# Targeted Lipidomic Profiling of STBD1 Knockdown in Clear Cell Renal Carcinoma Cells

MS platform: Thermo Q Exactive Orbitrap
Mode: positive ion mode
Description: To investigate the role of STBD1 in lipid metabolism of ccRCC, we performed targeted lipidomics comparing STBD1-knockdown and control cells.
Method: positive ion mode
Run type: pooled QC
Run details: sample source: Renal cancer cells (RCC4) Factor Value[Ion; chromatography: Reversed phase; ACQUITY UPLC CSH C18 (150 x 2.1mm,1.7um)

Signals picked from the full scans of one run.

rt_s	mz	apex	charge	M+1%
878	686.2010	8.7e4	-	-
878	430.9142	8.2e4	-	-
878	314.2771	4.7e4	-	-
878	251.1639	4.6e4	-	-
878	261.1309	4.5e4	-	-
878	342.8689	4.5e4	-	-
878	492.8844	4.1e4	-	-
878	712.4884	4.0e4	-	-
878	234.2215	4.0e4	-	-
878	267.2317	3.9e4	-	-
878	262.2526	3.9e4	-	-
879	701.6056	3.6e5	1	45
879	352.1083	2.3e5	-	-
879	977.7263	1.9e5	1	52
879	972.7711	1.3e5	1	47
881	675.5902	3.4e5	1	53
881	727.6215	1.6e5	1	49
881	722.6668	5.2e4	-	-
884	859.6639	3.6e4	1	54
886	988.8167	8.4e4	-	-
886	926.7589	7.2e4	-	-
886	765.6163	3.6e4	-	-
887	777.7449	2.4e5	-	-
887	874.7262	1.3e5	1	57
887	605.5513	4.7e4	1	45
889	900.7428	3.3e5	1	58
889	666.6769	1.1e5	-	-
889	977.7278	1.0e5	1	55
889	688.6576	1.0e5	1	44
889	712.6462	4.7e4	-	-
889	758.7013	4.2e4	-	-
891	636.6662	2.4e5	-	-
891	658.6481	1.1e5	-	-
891	922.7247	5.7e4	1	63
892	710.7032	4.6e4	-	-
892	732.6854	4.5e4	-	-
894	858.6957	2.2e5	1	56
894	882.7347	1.0e5	1	76
894	903.6633	7.0e4	-	-
894	887.6894	6.9e4	1	47
894	880.6781	6.5e4	1	54
894	902.6584	4.7e4	-	-
894	885.6755	4.0e4	-	-
896	678.6767	4.3e5	1	47
896	660.6659	4.0e5	1	45
896	616.6513	9.9e4	-	-
896	692.5988	7.0e4	-	-
896	740.7134	6.6e4	1	57
896	762.6959	6.4e4	-	-
896	716.6320	4.6e4	-	-
896	473.2653	4.2e4	-	-
897	847.6645	3.0e5	1	51
897	863.6384	6.9e4	1	55
902	527.5281	1.9e5	2	66
902	1054.0490	6.5e4	1	57
904	842.7083	2.2e5	1	58
904	984.7969	9.1e4	-	-
904	237.2209	7.6e4	-	-
904	237.1846	7.5e4	-	-
904	868.7242	7.4e4	1	61
904	680.4805	6.6e4	-	-
904	1390.9762	4.5e4	-	-
904	408.3683	3.8e4	-	-
904	731.6172	3.7e4	-	-
905	1170.3431	8.3e5	1	100
905	1169.3415	7.0e5	-	-
905	1129.1874	6.7e5	1	97
905	1113.2898	6.4e5	1	83
905	1129.4209	4.9e5	1	99
905	1144.3297	4.6e5	1	61
905	1142.3293	3.6e5	1	105
905	1127.3159	2.2e5	-	-
905	1130.4822	2.2e5	-	-
905	1111.2888	2.2e5	1	103
905	355.0693	1.8e5	-	-
905	429.0883	1.4e5	-	-
905	282.0742	1.4e5	2	43
905	1150.2453	1.2e5	1	108
905	685.4361	1.2e5	-	-
905	445.1193	1.2e5	-	-
905	282.3239	1.1e5	-	-
905	873.6790	7.6e4	1	69
905	420.8847	7.2e4	-	-
905	540.4474	7.0e4	-	-
905	1125.3583	6.8e4	-	-
905	1030.8202	6.6e4	1	61
905	1010.8141	5.8e4	1	84
905	514.5203	5.3e4	-	-
905	907.2613	5.2e4	-	-
905	280.2348	5.2e4	-	-
905	894.7404	5.1e4	1	71
905	513.4186	4.5e4	-	-
905	644.4936	4.4e4	-	-
905	412.8530	3.9e4	-	-
905	234.1848	3.8e4	-	-
905	636.6647	3.7e4	-	-
905	356.2787	3.7e4	-	-
907	579.6185	3.9e5	1	45
907	547.4721	5.3e4	-	-
907	790.6928	5.2e4	1	52
